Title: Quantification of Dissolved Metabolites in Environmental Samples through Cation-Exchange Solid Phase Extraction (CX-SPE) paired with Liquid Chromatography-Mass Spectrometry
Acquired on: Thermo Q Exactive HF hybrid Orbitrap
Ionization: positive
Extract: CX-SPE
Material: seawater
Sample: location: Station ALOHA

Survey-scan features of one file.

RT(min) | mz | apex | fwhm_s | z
10.46 | 722.510 | 2.0e4 | 19 | -
10.49 | 195.076 | 3.4e4 | 13 | -
10.49 | 103.956 | 1.8e4 | 31 | -
10.52 | 397.398 | 2.2e4 | 23 | -
10.52 | 158.056 | 1.9e4 | 7 | -
10.53 | 193.095 | 5.4e4 | 149 | -
10.53 | 139.098 | 4.5e4 | 4 | -
10.53 | 250.128 | 4.3e4 | 19 | -
10.53 | 156.113 | 3.3e4 | 10 | -
10.53 | 100.040 | 2.5e4 | 54 | -
10.53 | 115.051 | 2.4e4 | 90 | -
10.53 | 430.023 | 2.3e4 | 133 | -
10.53 | 127.098 | 2.3e4 | 10 | -
10.53 | 202.108 | 2.2e4 | 52 | -
10.53 | 227.292 | 2.1e4 | 6 | -
10.53 | 247.140 | 2.1e4 | 9 | -
10.53 | 216.124 | 2.0e4 | 6 | -
10.53 | 110.080 | 1.9e4 | 28 | -
10.53 | 164.082 | 1.7e4 | 11 | -
10.55 | 141.074 | 1.1e5 | 7 | -
10.55 | 102.067 | 1.1e5 | 6 | -
10.55 | 114.103 | 9.0e4 | 7 | -
10.55 | 130.098 | 9.0e4 | 4 | -
10.55 | 99.092 | 8.3e4 | 11 | -
10.55 | 116.082 | 5.4e4 | 5 | -
10.55 | 153.114 | 5.4e4 | 5 | -
10.55 | 99.067 | 4.6e4 | 7 | -
10.55 | 130.134 | 4.1e4 | 10 | -
10.55 | 179.093 | 3.6e4 | 12 | -
10.55 | 112.095 | 3.5e4 | 8 | -
10.55 | 183.124 | 3.4e4 | 8 | -
10.55 | 208.119 | 3.2e4 | 29 | -
10.55 | 189.087 | 3.1e4 | 12 | -
10.55 | 142.080 | 3.0e4 | 9 | -
10.55 | 170.129 | 2.9e4 | 27 | -
10.55 | 152.118 | 2.8e4 | 29 | -
10.55 | 177.113 | 2.6e4 | 41 | -
10.55 | 155.129 | 2.6e4 | 7 | -
10.55 | 167.129 | 2.5e4 | 11 | -
10.55 | 98.080 | 2.4e4 | 9 | -
10.55 | 217.119 | 2.3e4 | 14 | -
10.55 | 113.083 | 2.3e4 | 12 | -
10.55 | 193.108 | 2.3e4 | 16 | -
10.55 | 182.129 | 2.1e4 | 32 | -
10.55 | 360.150 | 1.9e4 | 12 | -
10.55 | 180.113 | 1.8e4 | 46 | -
10.55 | 194.129 | 1.7e4 | 13 | -
10.55 | 207.124 | 1.7e4 | 9 | -
10.55 | 164.118 | 1.7e4 | 20 | -
10.55 | 185.140 | 1.7e4 | 14 | -
10.55 | 132.077 | 1.7e4 | 8 | -
10.57 | 164.093 | 2.7e4 | 9 | -
10.57 | 169.097 | 1.9e4 | 30 | -
10.57 | 380.173 | 1.7e4 | 12 | -
10.57 | 210.113 | 1.7e4 | 8 | -
10.58 | 204.124 | 2.1e4 | 28 | -
10.60 | 133.063 | 2.6e4 | 9 | -
10.63 | 336.326 | 1.9e4 | 57 | -
10.64 | 162.076 | 3.0e4 | 23 | -
10.64 | 158.092 | 2.2e4 | 25 | -
10.64 | 504.125 | 2.0e4 | 29 | -
10.64 | 86.097 | 2.0e4 | 155 | -
10.64 | 128.071 | 1.9e4 | 46 | -
10.64 | 421.200 | 1.7e4 | 24 | -
10.66 | 179.056 | 2.3e4 | 27 | -
10.66 | 120.081 | 2.1e4 | 18 | -
10.68 | 105.045 | 7.1e4 | 12 | -
10.68 | 96.056 | 5.8e4 | 13 | -
10.68 | 120.056 | 3.2e4 | 9 | -
10.68 | 176.128 | 2.2e4 | 10 | -
10.68 | 298.176 | 1.7e4 | 11 | -
10.69 | 352.047 | 3.0e4 | 118 | -
10.69 | 106.066 | 2.2e4 | 14 | -
10.69 | 164.107 | 2.0e4 | 22 | -
10.69 | 351.991 | 2.0e4 | 37 | -
10.71 | 70.041 | 2.3e4 | 6 | -
10.71 | 98.097 | 1.8e4 | 110 | -
10.72 | 111.069 | 1.6e5 | 28 | -
10.72 | 250.107 | 1.8e4 | 13 | -
10.74 | 448.194 | 3.7e4 | 74 | -
10.74 | 126.078 | 2.3e4 | 147 | -
10.76 | 212.033 | 1.3e5 | 194 | -
10.76 | 97.051 | 2.2e4 | 9 | -
10.76 | 122.060 | 1.9e4 | 28 | -
10.77 | 406.203 | 3.3e4 | 143 | -
10.79 | 133.064 | 2.2e4 | 83 | -
10.80 | 213.094 | 8.8e4 | 15 | -
10.80 | 160.108 | 2.1e4 | 11 | -
10.80 | 162.103 | 2.1e4 | 71 | -
10.80 | 422.184 | 1.8e4 | 40 | -
10.80 | 84.081 | 1.8e4 | 30 | -
10.80 | 215.088 | 1.7e4 | 9 | -
10.80 | 249.124 | 1.7e4 | 9 | -
10.80 | 187.144 | 1.7e4 | 14 | -
10.82 | 447.692 | 7.9e4 | 62 | -
10.82 | 314.018 | 4.2e4 | 84 | -
10.82 | 233.112 | 2.2e4 | 38 | -
10.82 | 109.102 | 2.1e4 | 51 | -
10.82 | 409.674 | 1.8e4 | 12 | -
10.82 | 108.081 | 1.6e4 | 27 | -
